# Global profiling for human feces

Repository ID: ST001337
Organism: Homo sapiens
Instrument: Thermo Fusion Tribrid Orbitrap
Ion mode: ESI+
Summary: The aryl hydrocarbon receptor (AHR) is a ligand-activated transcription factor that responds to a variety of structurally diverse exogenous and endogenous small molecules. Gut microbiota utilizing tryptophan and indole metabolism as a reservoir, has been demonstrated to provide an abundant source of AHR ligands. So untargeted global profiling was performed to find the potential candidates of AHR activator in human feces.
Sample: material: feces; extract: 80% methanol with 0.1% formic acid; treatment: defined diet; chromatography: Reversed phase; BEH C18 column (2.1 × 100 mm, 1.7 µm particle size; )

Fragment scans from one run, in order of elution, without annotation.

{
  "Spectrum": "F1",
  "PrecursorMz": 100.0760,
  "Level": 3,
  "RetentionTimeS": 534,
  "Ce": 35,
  "masses": [100.0758, 56.0497, 56.0557],
  "heights": [100, 38, 7]
}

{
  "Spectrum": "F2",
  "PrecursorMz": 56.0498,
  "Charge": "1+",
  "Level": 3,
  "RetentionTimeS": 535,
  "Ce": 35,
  "masses": [56.0498, 53.8825, 51.0405, 51.7485],
  "heights": [100, 25, 23, 22]
}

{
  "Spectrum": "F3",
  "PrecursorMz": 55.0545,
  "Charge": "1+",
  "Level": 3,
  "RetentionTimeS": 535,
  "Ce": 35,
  "masses": [51.7417, 51.1124],
  "heights": [100, 99]
}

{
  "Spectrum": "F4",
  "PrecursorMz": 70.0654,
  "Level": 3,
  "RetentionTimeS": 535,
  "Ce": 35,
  "masses": [70.0652, 68.0993],
  "heights": [100, 6]
}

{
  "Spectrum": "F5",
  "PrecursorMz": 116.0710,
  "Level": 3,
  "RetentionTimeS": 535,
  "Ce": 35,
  "masses": [77.6133],
  "heights": [100]
}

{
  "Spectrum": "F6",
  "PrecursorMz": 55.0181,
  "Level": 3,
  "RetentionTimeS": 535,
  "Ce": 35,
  "masses": [50.4960],
  "heights": [100]
}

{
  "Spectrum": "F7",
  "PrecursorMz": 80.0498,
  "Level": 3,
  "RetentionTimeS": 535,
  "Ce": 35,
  "masses": [80.0498, 53.0390],
  "heights": [100, 20]
}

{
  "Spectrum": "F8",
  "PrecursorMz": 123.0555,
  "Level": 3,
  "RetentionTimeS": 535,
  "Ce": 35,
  "masses": [123.0555, 80.0500, 103.8826],
  "heights": [100, 83, 37]
}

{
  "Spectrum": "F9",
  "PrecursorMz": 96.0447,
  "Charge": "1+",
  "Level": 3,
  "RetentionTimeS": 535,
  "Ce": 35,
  "masses": [96.0442, 50.6891],
  "heights": [100, 34]
}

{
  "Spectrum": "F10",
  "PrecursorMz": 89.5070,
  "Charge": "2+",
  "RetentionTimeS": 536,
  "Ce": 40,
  "masses": [72.9374, 113.9640, 55.9347, 72.0446, 178.2892, 72.0812, 87.0045, 178.2713, 131.9751, 77.9989, 55.9533, 60.4307, 148.0996, 116.0694],
  "heights": [100, 92, 19, 18, 17, 16, 14, 12, 10, 9, 7, 7, 6, 6]
}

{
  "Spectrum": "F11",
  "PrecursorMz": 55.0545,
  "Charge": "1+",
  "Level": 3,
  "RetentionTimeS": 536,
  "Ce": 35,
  "masses": [55.1060],
  "heights": [100]
}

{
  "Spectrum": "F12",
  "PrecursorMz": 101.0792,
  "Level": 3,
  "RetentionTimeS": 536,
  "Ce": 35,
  "masses": [86.0337, 75.0584, 60.8141, 88.0366, 60.3806, 68.3581, 67.0742, 59.0889, 89.0606, 57.5084, 68.2975, 81.3945, 93.7106, 57.9192],
  "heights": [100, 94, 93, 92, 88, 86, 86, 85, 85, 84, 83, 83, 82, 82]
}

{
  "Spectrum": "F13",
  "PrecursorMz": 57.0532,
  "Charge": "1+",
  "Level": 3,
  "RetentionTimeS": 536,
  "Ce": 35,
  "masses": [53.3084, 51.6251, 50.9096, 51.3654],
  "heights": [100, 93, 77, 73]
}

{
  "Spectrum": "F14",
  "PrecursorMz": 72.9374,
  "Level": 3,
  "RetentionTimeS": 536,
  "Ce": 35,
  "masses": [72.9377, 55.9346],
  "heights": [100, 45]
}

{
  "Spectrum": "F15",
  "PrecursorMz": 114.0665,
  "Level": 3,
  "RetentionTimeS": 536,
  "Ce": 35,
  "masses": [97.4292, 59.7203, 57.7832, 70.9798],
  "heights": [100, 88, 84, 79]
}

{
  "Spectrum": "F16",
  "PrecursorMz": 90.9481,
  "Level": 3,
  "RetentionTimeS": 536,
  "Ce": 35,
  "masses": [88.3849, 60.9081, 88.3736, 76.1217, 73.4287, 63.5690, 75.2003, 57.1873, 52.1362, 73.0488, 85.1948, 50.6370, 87.9852, 50.0237],
  "heights": [100, 99, 95, 91, 90, 88, 87, 86, 85, 84, 84, 82, 82, 80]
}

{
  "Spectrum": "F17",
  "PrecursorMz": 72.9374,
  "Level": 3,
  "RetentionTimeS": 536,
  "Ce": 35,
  "masses": [72.9375, 63.3418, 56.4043, 65.4304],
  "heights": [100, 49, 48, 47]
}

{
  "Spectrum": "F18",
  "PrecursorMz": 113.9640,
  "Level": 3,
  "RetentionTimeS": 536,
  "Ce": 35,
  "masses": [72.9374, 77.9317],
  "heights": [100, 21]
}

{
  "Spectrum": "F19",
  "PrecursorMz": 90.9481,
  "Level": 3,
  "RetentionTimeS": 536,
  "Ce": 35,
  "masses": [72.9376, 51.4860, 76.5412, 66.5475, 85.0512, 62.9098, 83.6255, 55.9668, 56.5332, 86.0153, 76.5522, 51.6136, 55.0301, 64.0008],
  "heights": [100, 33, 33, 32, 31, 31, 31, 30, 30, 30, 30, 30, 29, 29]
}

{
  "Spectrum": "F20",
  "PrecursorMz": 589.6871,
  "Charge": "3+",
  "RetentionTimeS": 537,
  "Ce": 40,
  "masses": [89.0599, 133.0861, 87.0443, 73.0286, 177.1125, 113.0600, 95.0493, 137.0601, 178.2815, 131.0704, 69.0338, 111.0443, 73.0651, 90.0633],
  "heights": [100, 34, 25, 11, 5, 5, 4, 4, 4, 3, 3, 3, 2, 2]
}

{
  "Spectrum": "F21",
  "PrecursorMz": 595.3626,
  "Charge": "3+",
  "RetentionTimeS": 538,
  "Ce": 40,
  "masses": [89.0600, 133.0862, 87.0443, 73.0289, 178.2796, 177.1126, 95.0494, 137.0601, 69.0340, 111.0443, 113.0598, 131.0704, 73.0652, 122.7881],
  "heights": [100, 40, 27, 9, 7, 7, 5, 5, 4, 4, 3, 3, 2, 2]
}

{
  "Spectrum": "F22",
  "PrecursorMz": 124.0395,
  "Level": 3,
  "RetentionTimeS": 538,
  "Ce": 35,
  "masses": [124.0392, 80.0497, 78.0343, 96.0442],
  "heights": [100, 47, 24, 12]
}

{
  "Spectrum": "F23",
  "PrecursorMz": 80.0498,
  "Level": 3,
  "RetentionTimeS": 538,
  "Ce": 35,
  "masses": [80.0497, 53.0388, 69.6018, 65.6435],
  "heights": [100, 15, 3, 2]
}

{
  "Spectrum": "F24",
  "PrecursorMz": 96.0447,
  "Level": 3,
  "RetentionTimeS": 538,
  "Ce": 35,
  "masses": [96.0444, 78.0341, 68.0498, 67.5911, 53.0980, 66.9085],
  "heights": [100, 18, 13, 5, 5, 5]
}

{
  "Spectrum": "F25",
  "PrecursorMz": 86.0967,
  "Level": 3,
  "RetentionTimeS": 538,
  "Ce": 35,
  "masses": [52.3406, 83.5782, 55.1852, 59.0491, 59.8183, 55.9145, 83.1038, 81.4943, 65.1238, 60.6802, 60.5501, 82.7471, 59.9336, 66.8321],
  "heights": [100, 89, 83, 81, 79, 79, 79, 76, 75, 74, 74, 74, 72, 72]
}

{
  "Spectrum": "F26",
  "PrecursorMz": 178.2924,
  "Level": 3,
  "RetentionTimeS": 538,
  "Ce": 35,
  "masses": [148.1770, 81.4387, 148.1217],
  "heights": [100, 71, 60]
}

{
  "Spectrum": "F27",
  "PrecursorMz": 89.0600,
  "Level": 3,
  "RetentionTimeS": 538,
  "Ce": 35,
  "masses": [76.0062, 79.4171, 63.8302, 83.0167, 68.6019, 63.7981, 65.7518, 70.9937, 65.2172, 73.0223, 74.4481, 63.1744, 86.4170],
  "heights": [100, 79, 73, 69, 66, 66, 65, 64, 63, 61, 58, 58, 56]
}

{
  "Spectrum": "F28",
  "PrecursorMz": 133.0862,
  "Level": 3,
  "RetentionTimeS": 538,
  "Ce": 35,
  "masses": [78.1092, 80.7507],
  "heights": [100, 96]
}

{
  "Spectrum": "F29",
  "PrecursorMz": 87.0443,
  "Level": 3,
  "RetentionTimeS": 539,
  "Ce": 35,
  "masses": [61.7954],
  "heights": [100]
}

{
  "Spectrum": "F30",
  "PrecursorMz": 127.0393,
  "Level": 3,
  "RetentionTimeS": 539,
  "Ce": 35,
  "masses": [127.0391, 53.0389, 109.0286, 52.9860, 56.7719],
  "heights": [100, 17, 9, 6, 6]
}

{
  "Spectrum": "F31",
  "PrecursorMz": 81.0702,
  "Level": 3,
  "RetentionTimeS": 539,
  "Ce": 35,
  "masses": [79.0542, 53.0390, 81.0703],
  "heights": [100, 98, 76]
}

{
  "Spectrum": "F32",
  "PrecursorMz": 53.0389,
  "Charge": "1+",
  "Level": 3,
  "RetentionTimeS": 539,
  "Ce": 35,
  "masses": [51.0234],
  "heights": [100]
}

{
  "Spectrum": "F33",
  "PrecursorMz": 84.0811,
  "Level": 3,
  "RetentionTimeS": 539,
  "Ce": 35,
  "masses": [84.0809, 56.0497, 55.0547, 82.0654, 67.0546, 74.3520],
  "heights": [100, 45, 8, 6, 3, 3]
}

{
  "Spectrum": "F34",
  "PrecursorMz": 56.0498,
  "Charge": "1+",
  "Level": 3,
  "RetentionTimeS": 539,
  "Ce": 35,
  "masses": [50.3749, 54.4722, 52.1210, 53.5518, 52.3498, 52.2539, 50.7310],
  "heights": [100, 90, 88, 86, 83, 82, 80]
}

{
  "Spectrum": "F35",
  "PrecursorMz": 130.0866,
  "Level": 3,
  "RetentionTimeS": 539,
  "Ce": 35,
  "masses": [72.7966, 114.9202, 56.3850],
  "heights": [100, 91, 87]
}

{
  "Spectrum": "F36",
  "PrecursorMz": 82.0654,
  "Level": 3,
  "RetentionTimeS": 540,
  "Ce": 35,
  "masses": [55.0547, 82.0651, 51.5237, 56.9484],
  "heights": [100, 81, 40, 35]
}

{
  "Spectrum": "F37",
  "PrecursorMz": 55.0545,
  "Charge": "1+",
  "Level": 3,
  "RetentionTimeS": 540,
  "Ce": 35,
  "masses": [50.9676],
  "heights": [100]
}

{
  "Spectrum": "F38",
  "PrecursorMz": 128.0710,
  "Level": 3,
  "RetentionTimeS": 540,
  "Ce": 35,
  "masses": [113.9618, 61.1152, 85.7058, 59.8487],
  "heights": [100, 95, 93, 87]
}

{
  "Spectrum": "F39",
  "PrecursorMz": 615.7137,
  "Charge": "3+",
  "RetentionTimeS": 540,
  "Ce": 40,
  "masses": [89.0600, 133.0861, 87.0443, 73.0287, 177.1127, 178.2861, 137.0600, 95.0495, 113.0602, 111.0443, 99.0444, 73.0651, 131.0706, 69.0337],
  "heights": [100, 39, 25, 8, 6, 4, 4, 4, 3, 3, 3, 2, 2, 2]
}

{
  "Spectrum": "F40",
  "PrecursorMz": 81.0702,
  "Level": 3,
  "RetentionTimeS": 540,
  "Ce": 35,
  "masses": [81.0700, 79.0544, 53.0391, 65.0386, 58.7592, 78.9682, 53.7619],
  "heights": [100, 87, 45, 44, 32, 30, 28]
}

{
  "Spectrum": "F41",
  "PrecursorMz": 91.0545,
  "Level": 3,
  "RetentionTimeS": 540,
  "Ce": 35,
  "masses": [91.0545, 65.0390],
  "heights": [100, 58]
}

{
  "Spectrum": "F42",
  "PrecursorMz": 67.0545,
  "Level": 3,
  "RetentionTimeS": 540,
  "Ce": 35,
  "masses": [51.0233, 58.4389, 65.0383, 55.7313, 51.7026, 52.7883, 52.7188, 51.0186, 53.0196, 53.4074],
  "heights": [100, 23, 22, 22, 21, 21, 20, 20, 18, 17]
}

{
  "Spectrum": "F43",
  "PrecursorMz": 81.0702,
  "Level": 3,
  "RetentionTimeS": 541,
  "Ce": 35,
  "masses": [79.0546, 81.0701, 52.3677],
  "heights": [100, 50, 31]
}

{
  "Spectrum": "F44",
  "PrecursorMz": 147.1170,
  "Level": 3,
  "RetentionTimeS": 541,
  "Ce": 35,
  "masses": [91.0546, 105.0706, 119.0857, 123.2631, 64.1394, 55.6773],
  "heights": [100, 72, 57, 50, 43, 40]
}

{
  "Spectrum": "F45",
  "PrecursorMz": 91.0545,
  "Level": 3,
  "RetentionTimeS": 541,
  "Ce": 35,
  "masses": [91.0543, 65.0391],
  "heights": [100, 64]
}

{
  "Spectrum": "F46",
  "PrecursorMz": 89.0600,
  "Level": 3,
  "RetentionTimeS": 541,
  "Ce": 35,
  "masses": [77.8270, 58.5345, 78.2491, 84.6394, 85.2642, 83.5215],
  "heights": [100, 97, 95, 85, 84, 81]
}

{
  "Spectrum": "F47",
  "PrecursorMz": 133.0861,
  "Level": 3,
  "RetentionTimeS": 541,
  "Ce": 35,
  "masses": [89.0598, 77.7433],
  "heights": [100, 94]
}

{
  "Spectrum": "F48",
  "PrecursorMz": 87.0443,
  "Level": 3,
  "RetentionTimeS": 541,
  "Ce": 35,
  "masses": [76.2349, 73.1914, 51.5233, 56.4730, 77.9605, 62.5706, 62.0312, 57.3292, 59.8104, 61.1915, 85.1614, 74.2334, 51.5294, 60.5767],
  "heights": [100, 98, 89, 86, 84, 83, 82, 78, 78, 77, 74, 73, 73, 72]
}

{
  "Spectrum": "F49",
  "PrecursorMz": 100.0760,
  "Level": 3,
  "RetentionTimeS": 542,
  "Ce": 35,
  "masses": [100.0759, 56.0497, 82.0659, 82.0979, 58.0293, 55.8624],
  "heights": [100, 50, 14, 8, 8, 8]
}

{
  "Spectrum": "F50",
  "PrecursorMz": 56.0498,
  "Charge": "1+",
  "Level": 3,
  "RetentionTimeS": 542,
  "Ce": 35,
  "masses": [56.0500, 51.1918, 51.3462],
  "heights": [100, 28, 26]
}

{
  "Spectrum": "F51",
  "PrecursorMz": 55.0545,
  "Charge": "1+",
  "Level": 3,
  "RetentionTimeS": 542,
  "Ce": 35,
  "masses": [50.7499, 52.2591, 52.9998, 51.4129, 53.5392, 50.2923],
  "heights": [100, 98, 84, 81, 76, 73]
}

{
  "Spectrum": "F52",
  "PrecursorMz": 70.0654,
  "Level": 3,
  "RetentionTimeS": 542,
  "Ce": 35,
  "masses": [70.0653, 52.7406, 59.2787, 59.2477, 52.5536, 66.1881, 51.8290],
  "heights": [100, 6, 5, 5, 5, 5, 5]
}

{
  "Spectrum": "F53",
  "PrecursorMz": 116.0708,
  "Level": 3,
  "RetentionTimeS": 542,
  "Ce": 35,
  "masses": [73.1263, 79.7888, 81.7885, 57.1532, 52.2887, 56.2468, 77.9035, 80.5918, 79.7001, 72.7774, 112.3642, 50.6075, 50.7170, 94.1302],
  "heights": [100, 96, 92, 89, 89, 88, 88, 88, 88, 83, 82, 82, 80, 79]
}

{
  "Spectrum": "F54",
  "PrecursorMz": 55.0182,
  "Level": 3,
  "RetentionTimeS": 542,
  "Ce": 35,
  "masses": [50.3041],
  "heights": [100]
}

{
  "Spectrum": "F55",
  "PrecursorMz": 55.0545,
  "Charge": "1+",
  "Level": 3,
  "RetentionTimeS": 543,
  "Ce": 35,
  "masses": [52.0574, 51.1575, 50.9514, 50.9075, 51.7930, 51.6645, 50.1914, 51.1500],
  "heights": [100, 91, 88, 88, 86, 85, 81, 72]
}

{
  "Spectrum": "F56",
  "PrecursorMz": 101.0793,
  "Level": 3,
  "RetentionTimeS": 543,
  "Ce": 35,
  "masses": [90.7956, 98.0245, 56.5120, 101.0795, 60.4769],
  "heights": [100, 100, 98, 97, 90]
}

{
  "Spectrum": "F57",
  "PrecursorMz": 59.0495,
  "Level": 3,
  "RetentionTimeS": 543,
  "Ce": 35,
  "masses": [52.7685, 51.0341, 54.5664, 50.8056, 55.5436, 51.3707, 51.0831, 57.2418],
  "heights": [100, 93, 89, 88, 78, 76, 73, 72]
}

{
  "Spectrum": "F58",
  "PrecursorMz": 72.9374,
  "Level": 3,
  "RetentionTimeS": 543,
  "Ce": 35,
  "masses": [72.9378, 55.9347, 63.7360, 61.6284],
  "heights": [100, 57, 44, 42]
}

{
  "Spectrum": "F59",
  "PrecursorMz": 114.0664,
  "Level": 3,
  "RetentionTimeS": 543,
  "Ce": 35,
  "masses": [71.7373, 68.5458],
  "heights": [100, 92]
}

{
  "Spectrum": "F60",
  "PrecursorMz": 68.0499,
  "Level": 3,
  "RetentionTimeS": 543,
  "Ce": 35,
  "masses": [50.5505, 51.1587],
  "heights": [100, 98]
}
